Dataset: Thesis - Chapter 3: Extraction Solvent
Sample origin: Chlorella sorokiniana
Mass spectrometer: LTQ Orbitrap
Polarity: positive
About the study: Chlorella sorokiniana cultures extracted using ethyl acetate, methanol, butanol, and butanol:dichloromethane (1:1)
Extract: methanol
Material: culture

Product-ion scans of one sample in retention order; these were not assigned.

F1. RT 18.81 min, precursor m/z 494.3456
144.140: 6%
149.023: 7%
200.022: 7%
205.052: 17%
205.062: 37%
205.078: 7%
205.138: 8%
213.823: 6%
218.931: 6%
284.070: 23%
318.086: 6%
391.936: 6%
407.277: 100%
425.796: 7%
454.054: 7%

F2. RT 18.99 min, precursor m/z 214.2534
51.052: 7%
65.955: 7%
67.079: 6%
78.033: 6%
98.070: 7%
144.897: 6%
156.197: 8%
174.818: 6%
205.056: 44%
205.143: 7%
214.253: 100%

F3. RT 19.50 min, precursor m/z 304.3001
103.880: 5%
126.970: 4%
134.064: 5%
157.875: 4%
162.955: 4%
168.969: 4%
201.892: 5%
202.211: 5%
205.061: 36%
205.146: 6%
212.237: 100%
220.130: 5%
261.908: 5%
284.069: 18%
302.359: 7%
304.300: 51%

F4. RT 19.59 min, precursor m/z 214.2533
52.075: 5%
62.062: 6%
63.986: 5%
79.032: 6%
79.914: 6%
118.008: 6%
119.018: 7%
126.089: 6%
128.845: 7%
148.166: 6%
152.908: 6%
190.789: 6%
203.846: 7%
204.982: 5%
205.056: 19%
205.066: 34%
205.085: 7%
214.253: 100%

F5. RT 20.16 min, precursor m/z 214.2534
68.893: 5%
71.933: 6%
75.926: 5%
78.929: 6%
101.911: 6%
106.131: 5%
116.113: 5%
124.998: 6%
184.168: 5%
186.879: 6%
189.195: 7%
190.003: 6%
205.043: 10%
205.062: 42%
205.076: 6%
205.082: 7%
205.100: 6%
214.253: 100%

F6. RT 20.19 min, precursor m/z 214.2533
50.957: 6%
53.061: 6%
64.887: 7%
86.900: 7%
110.896: 6%
156.095: 6%
165.849: 8%
168.017: 7%
173.973: 6%
175.833: 7%
201.853: 6%
204.970: 9%
204.998: 7%
205.055: 44%
205.913: 8%
214.253: 100%

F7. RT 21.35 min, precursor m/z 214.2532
52.937: 6%
61.924: 7%
70.877: 6%
97.863: 7%
103.132: 7%
124.086: 7%
144.936: 6%
164.155: 6%
165.916: 7%
167.132: 6%
169.819: 7%
190.128: 7%
203.122: 6%
205.069: 51%
205.154: 7%
214.253: 100%

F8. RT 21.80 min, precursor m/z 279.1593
65.930: 6%
70.968: 6%
72.012: 7%
82.985: 7%
83.026: 7%
101.939: 6%
108.961: 6%
128.111: 7%
135.954: 7%
144.961: 7%
149.023: 100%
167.034: 8%
175.073: 6%
204.985: 8%
205.070: 54%
272.791: 6%
275.786: 6%

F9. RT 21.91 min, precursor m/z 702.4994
183.111: 6%
185.123: 5%
201.777: 6%
204.987: 9%
205.072: 43%
218.191: 7%
227.201: 100%
237.830: 5%
252.318: 7%
258.109: 5%
266.934: 7%
284.070: 20%
285.341: 6%
327.867: 6%
359.278: 10%
370.826: 6%
372.216: 6%
420.739: 7%
476.777: 6%
537.513: 9%
580.195: 6%
621.417: 6%
645.938: 10%
679.894: 7%

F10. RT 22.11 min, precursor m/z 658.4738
170.952: 4%
205.046: 7%
205.065: 30%
205.084: 6%
205.100: 5%
205.151: 6%
227.201: 100%
242.806: 5%
244.856: 5%
249.861: 5%
252.797: 5%
274.226: 6%
284.070: 20%
322.696: 5%
387.996: 6%
397.397: 5%
420.732: 5%
472.395: 7%
486.811: 5%
537.482: 5%
548.773: 4%
581.943: 5%
616.459: 5%
645.918: 11%

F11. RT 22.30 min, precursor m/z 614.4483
167.063: 5%
181.938: 4%
205.059: 7%
205.075: 27%
205.094: 8%
205.160: 6%
212.140: 4%
227.201: 100%
284.070: 15%
296.930: 5%
352.892: 5%
353.761: 5%
373.269: 5%
472.426: 7%
509.059: 5%
527.037: 4%
537.513: 6%
583.878: 7%
593.646: 6%

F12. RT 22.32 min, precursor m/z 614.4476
163.075: 5%
172.908: 4%
186.163: 4%
205.070: 35%
205.155: 7%
227.201: 100%
230.254: 4%
240.119: 5%
247.907: 4%
252.312: 4%
284.069: 18%
293.775: 5%
302.354: 6%
318.900: 4%
322.053: 5%
331.707: 4%
333.157: 4%
359.282: 5%
373.276: 4%
398.972: 4%
418.485: 9%
445.651: 5%
472.430: 8%
482.014: 6%
527.098: 6%
593.534: 5%
610.074: 5%

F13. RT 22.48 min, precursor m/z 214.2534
57.894: 7%
73.108: 6%
94.040: 5%
112.982: 6%
119.947: 6%
124.911: 7%
191.933: 6%
205.061: 12%
205.071: 47%
205.082: 13%
206.073: 6%
214.253: 100%

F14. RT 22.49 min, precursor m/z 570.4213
156.093: 6%
158.061: 5%
204.985: 9%
205.071: 47%
213.927: 5%
227.201: 100%
249.880: 7%
275.770: 6%
283.290: 6%
284.069: 22%
288.891: 5%
306.209: 6%
306.904: 6%
329.757: 6%
335.021: 8%
344.883: 6%
373.277: 7%
413.279: 7%
415.921: 6%
472.429: 9%
474.989: 7%
477.259: 6%
526.241: 6%
548.102: 6%

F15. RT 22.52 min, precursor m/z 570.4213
153.880: 6%
164.880: 6%
179.983: 7%
194.856: 6%
197.151: 6%
205.053: 8%
205.075: 39%
205.161: 9%
227.201: 100%
241.083: 5%
243.884: 6%
270.797: 6%
284.071: 21%
285.116: 6%
302.997: 5%
303.301: 6%
323.019: 7%
386.270: 6%
393.188: 6%
418.486: 9%
427.076: 6%
479.900: 7%

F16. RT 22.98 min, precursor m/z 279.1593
71.018: 7%
74.088: 8%
98.076: 6%
109.076: 5%
126.958: 7%
149.023: 100%
157.092: 6%
184.898: 5%
204.989: 10%
205.074: 45%

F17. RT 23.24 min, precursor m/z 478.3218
126.031: 2%
149.023: 3%
205.055: 3%
205.073: 12%
205.083: 4%
205.158: 2%
206.145: 2%
222.954: 2%
283.199: 2%
284.070: 7%
304.316: 2%
319.972: 2%
321.348: 2%
335.031: 2%
349.143: 2%
445.019: 2%
478.322: 100%

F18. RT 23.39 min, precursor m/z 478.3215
121.888: 15%
123.054: 16%
159.944: 13%
181.127: 17%
199.848: 15%
204.244: 18%
204.988: 23%
205.072: 100%
205.084: 21%
205.093: 23%
205.156: 35%
251.089: 18%
252.297: 21%
284.070: 61%
335.022: 17%
371.733: 16%
373.276: 21%
374.416: 19%
395.963: 13%
398.153: 17%
422.815: 21%
436.026: 15%
448.529: 22%
466.086: 18%
472.438: 27%
478.318: 28%

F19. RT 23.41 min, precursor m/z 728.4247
193.193: 5%
197.795: 6%
199.043: 5%
205.066: 13%
205.076: 38%
205.089: 7%
207.148: 5%
216.253: 5%
222.898: 6%
225.882: 5%
239.801: 6%
249.868: 9%
252.301: 7%
254.857: 6%
257.272: 6%
283.984: 7%
284.070: 22%
302.343: 6%
311.797: 6%
328.775: 5%
418.463: 8%
447.375: 7%
467.373: 100%
519.765: 6%
523.671: 6%
539.288: 11%
585.810: 7%
609.813: 7%
630.358: 6%
645.884: 12%

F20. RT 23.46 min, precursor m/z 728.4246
192.218: 6%
205.064: 9%
205.074: 38%
221.115: 5%
242.969: 6%
252.917: 6%
258.717: 6%
279.159: 7%
284.070: 20%
313.273: 10%
317.773: 6%
325.137: 7%
327.369: 5%
337.854: 5%
350.892: 6%
358.381: 6%
371.219: 5%
415.210: 5%
418.483: 8%
452.218: 6%
467.373: 100%
469.695: 7%
472.426: 8%
539.290: 7%
563.629: 6%
630.252: 6%
645.274: 6%
645.903: 8%
675.383: 6%
693.382: 10%
726.382: 7%

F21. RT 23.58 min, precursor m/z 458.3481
123.034: 5%
140.823: 7%
149.023: 8%
169.054: 8%
170.837: 6%
182.121: 7%
190.153: 7%
205.047: 7%
205.068: 42%
205.086: 12%
209.119: 6%
238.144: 7%
257.727: 6%
284.069: 21%
313.165: 8%
315.180: 100%
342.256: 7%
355.382: 6%
389.470: 8%
406.663: 6%
418.502: 12%
438.288: 6%
444.189: 6%
448.545: 8%

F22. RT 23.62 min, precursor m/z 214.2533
51.946: 5%
52.019: 7%
71.970: 7%
82.093: 6%
121.956: 7%
143.018: 7%
205.068: 55%
205.154: 10%
214.253: 100%

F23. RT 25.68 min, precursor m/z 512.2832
143.812: 4%
149.024: 5%
179.201: 3%
205.071: 7%
205.081: 21%
234.060: 3%
278.272: 4%
283.169: 41%
284.070: 12%
302.365: 4%
314.122: 3%
327.202: 4%
335.930: 3%
339.232: 100%
418.500: 5%
470.064: 3%
472.446: 4%

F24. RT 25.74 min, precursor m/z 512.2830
205.075: 13%
283.169: 37%
284.069: 8%
339.232: 100%
472.423: 3%

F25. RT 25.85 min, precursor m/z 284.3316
65.944: 4%
69.005: 4%
93.082: 4%
144.120: 5%
165.896: 5%
200.068: 4%
205.068: 31%
205.153: 7%
218.909: 5%
235.167: 4%
264.805: 4%
284.331: 100%

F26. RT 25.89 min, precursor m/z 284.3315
66.079: 4%
70.898: 4%
70.932: 3%
79.879: 4%
134.119: 4%
143.813: 4%
150.869: 4%
173.809: 4%
182.146: 3%
205.067: 29%
205.152: 6%
215.097: 4%
222.124: 4%
236.784: 4%
284.331: 100%

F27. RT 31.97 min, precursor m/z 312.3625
80.093: 2%
108.885: 2%
151.031: 3%
185.085: 3%
196.013: 2%
205.050: 5%
205.069: 18%
205.086: 4%
227.213: 3%
237.768: 3%
241.906: 3%
243.940: 3%
251.215: 3%
253.916: 3%
258.281: 3%
260.770: 4%
263.328: 3%
284.070: 11%
289.888: 3%
290.692: 3%
308.748: 2%
308.758: 2%
312.362: 100%

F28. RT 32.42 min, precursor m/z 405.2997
107.876: 5%
110.001: 5%
124.079: 4%
128.106: 6%
136.821: 5%
136.916: 4%
149.023: 100%
204.991: 7%
205.061: 6%
205.067: 11%
205.076: 35%
205.161: 9%
207.765: 5%
249.959: 6%
253.315: 5%
257.987: 6%
284.069: 21%
291.739: 5%
298.225: 5%
340.025: 4%
373.238: 7%
402.796: 5%

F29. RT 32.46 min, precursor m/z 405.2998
105.012: 6%
112.853: 6%
114.140: 6%
121.938: 5%
131.991: 6%
137.138: 8%
142.111: 7%
149.023: 100%
170.164: 6%
172.179: 5%
191.849: 6%
205.077: 41%
205.094: 7%
226.263: 7%
251.025: 6%
252.313: 9%
273.309: 6%
276.964: 6%
284.069: 18%
284.846: 6%
294.346: 7%
330.243: 6%
371.060: 5%
389.851: 6%

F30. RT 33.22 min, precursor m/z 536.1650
142.173: 5%
152.008: 5%
157.169: 4%
163.929: 5%
182.851: 5%
205.068: 8%
205.081: 33%
205.092: 5%
205.101: 8%
205.167: 7%
262.043: 5%
274.233: 6%
281.051: 14%
284.070: 20%
295.763: 5%
297.833: 6%
299.062: 100%
302.338: 7%
332.868: 5%
342.329: 6%
371.205: 5%
377.091: 5%
389.478: 11%
415.038: 7%
424.853: 5%
425.856: 6%
425.955: 6%
448.310: 6%
472.403: 7%
482.036: 6%
503.107: 97%
532.070: 6%
